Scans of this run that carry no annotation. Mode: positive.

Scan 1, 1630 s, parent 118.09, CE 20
+++ (above 30% of base peak): 118.09.

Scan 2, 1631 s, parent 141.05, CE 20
+++ (above 30% of base peak): 83.03.

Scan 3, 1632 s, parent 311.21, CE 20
+++ (above 30% of base peak): 223.12 / 311.21.

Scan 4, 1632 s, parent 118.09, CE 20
+++ (above 30% of base peak): 118.09.

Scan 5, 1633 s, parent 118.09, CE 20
+++ (above 30% of base peak): 118.09.

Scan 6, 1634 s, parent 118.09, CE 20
+++ (above 30% of base peak): 118.09.

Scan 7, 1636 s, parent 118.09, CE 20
+++ (above 30% of base peak): 118.09.

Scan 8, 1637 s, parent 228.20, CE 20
+++ (above 30% of base peak): 95.09 / 109.11.

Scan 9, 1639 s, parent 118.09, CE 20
+++ (above 30% of base peak): 118.09.

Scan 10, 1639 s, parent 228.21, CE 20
+++ (above 30% of base peak): 95.09 / 97.10.

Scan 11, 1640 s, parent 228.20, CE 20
+++ (above 30% of base peak): 67.06 / 95.09 / 109.11.

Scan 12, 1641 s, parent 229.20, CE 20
+++ (above 30% of base peak): 95.09 / 97.11 / 109.11.

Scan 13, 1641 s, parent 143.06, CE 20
+++ (above 30% of base peak): 83.03.

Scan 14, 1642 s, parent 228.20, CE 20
+++ (above 30% of base peak): 67.06 / 81.07 / 95.09 / 109.11.

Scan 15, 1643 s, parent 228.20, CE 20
+++ (above 30% of base peak): 67.06 / 81.07 / 83.09 / 95.09 / 97.11 / 109.11 / 175.15.

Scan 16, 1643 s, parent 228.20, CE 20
+++ (above 30% of base peak): 67.06 / 81.07 / 95.09 / 109.11. ++ (5-30%): 83.09 / 175.15.

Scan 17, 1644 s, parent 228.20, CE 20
+++ (above 30% of base peak): 67.06 / 81.07 / 95.09 / 109.11. ++ (5-30%): 69.07 / 193.17.

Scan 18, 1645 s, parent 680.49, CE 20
+++ (above 30% of base peak): 663.47 / 664.47.

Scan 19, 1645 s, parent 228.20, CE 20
+++ (above 30% of base peak): 67.06 / 81.07 / 83.09 / 95.09 / 109.11. ++ (5-30%): 69.07 / 97.10 / 175.15.

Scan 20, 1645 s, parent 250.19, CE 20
+++ (above 30% of base peak): 250.19.

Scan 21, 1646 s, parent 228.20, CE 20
+++ (above 30% of base peak): 81.07 / 95.09 / 109.11. ++ (5-30%): 67.06 / 69.07 / 83.09 / 97.11 / 175.15.

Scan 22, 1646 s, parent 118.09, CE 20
+++ (above 30% of base peak): 118.09.

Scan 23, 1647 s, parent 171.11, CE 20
+++ (above 30% of base peak): 109.11.

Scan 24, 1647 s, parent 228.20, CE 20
+++ (above 30% of base peak): 81.07 / 95.09 / 97.11 / 109.11. ++ (5-30%): 67.06 / 69.07 / 83.09 / 93.08 / 96.09 / 149.07 / 175.15 / 193.16.

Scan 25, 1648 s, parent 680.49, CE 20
+++ (above 30% of base peak): 663.47 / 664.47. ++ (5-30%): 607.40 / 665.47.

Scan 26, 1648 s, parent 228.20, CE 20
+++ (above 30% of base peak): 67.06 / 81.07 / 83.09 / 95.09 / 109.11. ++ (5-30%): 69.07 / 85.07 / 93.07 / 97.11 / 111.08 / 175.15 / 193.16.

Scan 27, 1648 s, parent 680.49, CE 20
+++ (above 30% of base peak): 663.46 / 664.47. ++ (5-30%): 607.40.

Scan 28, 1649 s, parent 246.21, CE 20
+++ (above 30% of base peak): 246.21.

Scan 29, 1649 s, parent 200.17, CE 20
+++ (above 30% of base peak): 81.07 / 95.09 / 101.01.

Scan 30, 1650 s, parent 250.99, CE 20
+++ (above 30% of base peak): 250.18.

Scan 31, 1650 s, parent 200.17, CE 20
+++ (above 30% of base peak): 81.07 / 95.09.

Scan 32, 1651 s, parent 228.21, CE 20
+++ (above 30% of base peak): 67.06 / 81.07 / 83.09 / 95.09 / 109.11. ++ (5-30%): 69.07 / 93.07 / 97.11 / 175.15 / 193.16 / 211.18.

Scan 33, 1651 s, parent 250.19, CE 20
+++ (above 30% of base peak): 149.03 / 250.19.

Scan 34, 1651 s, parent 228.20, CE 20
+++ (above 30% of base peak): 67.06 / 81.07 / 83.09 / 95.09 / 109.11. ++ (5-30%): 69.07 / 85.07 / 97.11 / 133.11 / 175.15 / 193.16.

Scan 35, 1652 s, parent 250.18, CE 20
+++ (above 30% of base peak): 250.19.

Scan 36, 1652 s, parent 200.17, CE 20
+++ (above 30% of base peak): 81.07 / 95.09.

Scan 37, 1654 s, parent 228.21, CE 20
+++ (above 30% of base peak): 67.06 / 81.07 / 95.09 / 109.11. ++ (5-30%): 69.07 / 83.09 / 93.07 / 97.11 / 175.15 / 193.17.

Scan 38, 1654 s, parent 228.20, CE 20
+++ (above 30% of base peak): 67.06 / 81.07 / 83.09 / 95.09 / 109.11. ++ (5-30%): 69.07 / 97.11 / 107.09 / 123.12 / 137.10 / 175.15 / 193.16.

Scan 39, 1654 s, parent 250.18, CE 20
+++ (above 30% of base peak): 250.18.

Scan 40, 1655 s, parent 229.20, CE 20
+++ (above 30% of base peak): 67.06 / 81.07 / 83.09 / 95.09 / 97.11 / 109.11. ++ (5-30%): 69.07 / 123.12 / 175.15 / 193.16.

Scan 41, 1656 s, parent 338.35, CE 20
+++ (above 30% of base peak): 338.35.

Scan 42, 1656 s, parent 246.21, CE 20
+++ (above 30% of base peak): 246.21.

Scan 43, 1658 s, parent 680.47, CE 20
+++ (above 30% of base peak): 663.46 / 664.47. ++ (5-30%): 607.41.

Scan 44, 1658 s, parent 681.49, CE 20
+++ (above 30% of base peak): 663.47 / 664.46. ++ (5-30%): 607.40.

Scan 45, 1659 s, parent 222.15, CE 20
+++ (above 30% of base peak): 149.03.

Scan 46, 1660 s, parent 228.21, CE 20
+++ (above 30% of base peak): 67.06 / 81.07 / 83.09 / 95.09 / 109.11. ++ (5-30%): 69.07 / 97.11 / 133.10 / 175.16 / 193.16.

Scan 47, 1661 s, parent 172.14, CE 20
+++ (above 30% of base peak): 109.11.

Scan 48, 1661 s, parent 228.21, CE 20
+++ (above 30% of base peak): 67.06 / 69.07 / 81.07 / 83.09 / 95.09 / 109.11. ++ (5-30%): 93.07 / 96.09 / 97.07 / 97.11 / 111.09 / 175.15 / 193.16.

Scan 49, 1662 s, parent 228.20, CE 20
+++ (above 30% of base peak): 67.06 / 81.07 / 95.09 / 109.11. ++ (5-30%): 69.07 / 83.09 / 93.07 / 96.09 / 97.11 / 133.11 / 175.15 / 193.16.

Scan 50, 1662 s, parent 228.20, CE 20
+++ (above 30% of base peak): 67.06 / 81.07 / 95.09 / 109.11. ++ (5-30%): 69.07 / 83.09 / 93.07 / 97.11 / 123.12 / 133.11 / 175.15 / 193.17.

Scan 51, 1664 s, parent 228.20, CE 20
+++ (above 30% of base peak): 67.06 / 81.07 / 95.09 / 109.11. ++ (5-30%): 69.07 / 83.09 / 97.10 / 175.15.

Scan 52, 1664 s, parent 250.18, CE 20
+++ (above 30% of base peak): 250.18.

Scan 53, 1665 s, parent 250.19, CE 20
+++ (above 30% of base peak): 250.18.

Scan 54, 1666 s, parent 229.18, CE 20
+++ (above 30% of base peak): 67.06 / 81.07 / 95.09 / 109.11. ++ (5-30%): 69.07 / 83.09 / 96.09 / 97.11 / 133.11 / 175.15 / 193.16.

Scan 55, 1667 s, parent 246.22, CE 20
+++ (above 30% of base peak): 246.21.

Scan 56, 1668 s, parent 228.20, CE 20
+++ (above 30% of base peak): 67.06 / 81.07 / 83.09 / 95.09 / 109.11. ++ (5-30%): 69.07 / 93.07 / 97.07 / 97.10 / 123.12 / 175.15 / 193.16 / 211.18.

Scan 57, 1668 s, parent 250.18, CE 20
+++ (above 30% of base peak): 250.19.

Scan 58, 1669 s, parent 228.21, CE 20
+++ (above 30% of base peak): 67.06 / 69.07 / 81.07 / 83.09 / 95.09 / 109.11. ++ (5-30%): 93.07 / 96.09 / 97.11 / 111.09 / 123.12 / 175.16.

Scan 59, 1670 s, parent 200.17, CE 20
+++ (above 30% of base peak): 67.06 / 95.09.

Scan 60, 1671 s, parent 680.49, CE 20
+++ (above 30% of base peak): 663.46 / 664.47. ++ (5-30%): 607.40.

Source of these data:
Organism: Homo sapiens
Mass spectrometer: Bruker Impact II QqTOF
Study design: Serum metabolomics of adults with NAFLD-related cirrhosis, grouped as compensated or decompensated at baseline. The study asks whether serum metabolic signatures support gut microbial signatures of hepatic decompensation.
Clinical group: compensated NAFLD-related cirrhosis
Material: serum
Method: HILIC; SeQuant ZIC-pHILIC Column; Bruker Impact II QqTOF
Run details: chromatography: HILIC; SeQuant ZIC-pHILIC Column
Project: Cirrhosis-related metabolomics study
Repository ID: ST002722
